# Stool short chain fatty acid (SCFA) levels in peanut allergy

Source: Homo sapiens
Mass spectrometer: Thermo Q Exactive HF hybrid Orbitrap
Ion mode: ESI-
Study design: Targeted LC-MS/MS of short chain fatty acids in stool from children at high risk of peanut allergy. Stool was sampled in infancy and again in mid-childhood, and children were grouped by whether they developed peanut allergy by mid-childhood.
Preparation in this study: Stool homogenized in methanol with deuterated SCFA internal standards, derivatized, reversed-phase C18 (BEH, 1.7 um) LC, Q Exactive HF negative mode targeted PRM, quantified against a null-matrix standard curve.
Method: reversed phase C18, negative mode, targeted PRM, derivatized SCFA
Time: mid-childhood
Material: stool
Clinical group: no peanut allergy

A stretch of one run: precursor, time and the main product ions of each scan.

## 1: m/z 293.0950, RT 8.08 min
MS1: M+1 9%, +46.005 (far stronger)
| m/z | rel. int. |
|---|---|
| 225.107 | 100 |
| 182.100 | 5 |
| 137.035 | 17 |

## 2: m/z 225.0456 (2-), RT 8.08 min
| m/z | rel. int. |
|---|---|
| 207.096 | 4 |
| 182.101 | 29 |
| 152.046 | 10 |
| 137.035 | 100 |
| 107.036 | 4 |

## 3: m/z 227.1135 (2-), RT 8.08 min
| m/z | rel. int. |
|---|---|
| 227.112 | 100 |
| 209.101 | 1 |
| 184.106 | 9 |
| 183.104 | 2 |
| 182.101 | 2 |
| 154.050 | 2 |
| 153.048 | 1 |
| 152.046 | 1 |
| 139.040 | 22 |
| 138.038 | 11 |
| 137.035 | 13 |
| 107.036 | 1 |

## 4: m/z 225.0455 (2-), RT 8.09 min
| m/z | rel. int. |
|---|---|
| 207.097 | 3 |
| 182.101 | 26 |
| 152.046 | 10 |
| 137.035 | 100 |
| 107.036 | 4 |

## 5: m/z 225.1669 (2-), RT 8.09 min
| m/z | rel. int. |
|---|---|
| 207.096 | 4 |
| 182.101 | 26 |
| 152.046 | 12 |
| 137.035 | 100 |
| 107.037 | 4 |

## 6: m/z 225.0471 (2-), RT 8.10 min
| m/z | rel. int. |
|---|---|
| 182.101 | 29 |
| 152.046 | 10 |
| 137.035 | 100 |
| 107.036 | 4 |

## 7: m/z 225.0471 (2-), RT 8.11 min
| m/z | rel. int. |
|---|---|
| 207.096 | 3 |
| 182.101 | 27 |
| 152.045 | 10 |
| 137.035 | 100 |
| 107.037 | 5 |

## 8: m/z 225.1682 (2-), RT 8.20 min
| m/z | rel. int. |
|---|---|
| 207.096 | 5 |
| 182.101 | 40 |
| 178.025 | 3 |
| 152.045 | 60 |
| 150.019 | 3 |
| 137.035 | 100 |
| 122.024 | 5 |
| 107.036 | 5 |
| 106.028 | 4 |

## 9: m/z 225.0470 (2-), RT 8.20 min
| m/z | rel. int. |
|---|---|
| 207.096 | 6 |
| 182.101 | 39 |
| 178.105 | 3 |
| 178.025 | 3 |
| 152.045 | 51 |
| 150.019 | 3 |
| 137.035 | 100 |
| 122.024 | 6 |
| 107.036 | 4 |

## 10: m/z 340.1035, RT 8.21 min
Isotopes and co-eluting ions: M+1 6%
| m/z | rel. int. |
|---|---|
| 300.763 | 6 |
| 275.086 | 5 |
| 173.103 | 5 |
| 141.054 | 5 |
| 113.988 | 16 |
| 112.985 | 100 |
| 68.995 | 46 |
| 64.940 | 5 |

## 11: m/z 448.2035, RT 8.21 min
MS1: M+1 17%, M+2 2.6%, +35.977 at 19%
| m/z | rel. int. |
|---|---|
| 277.698 | 11 |
| 225.107 | 94 |
| 222.088 | 100 |
| 152.045 | 11 |
| 137.034 | 24 |
| 79.897 | 12 |
| 78.088 | 11 |

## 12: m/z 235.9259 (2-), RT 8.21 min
| m/z | rel. int. |
|---|---|
| 190.927 | 8 |
| 180.905 | 3 |
| 171.575 | 3 |
| 164.930 | 8 |
| 146.938 | 41 |
| 145.930 | 7 |
| 123.946 | 4 |
| 106.943 | 9 |
| 105.935 | 8 |
| 104.927 | 8 |
| 103.919 | 100 |
| 102.948 | 35 |
| 101.940 | 4 |
| 90.947 | 5 |
| 88.932 | 10 |
| 87.924 | 56 |
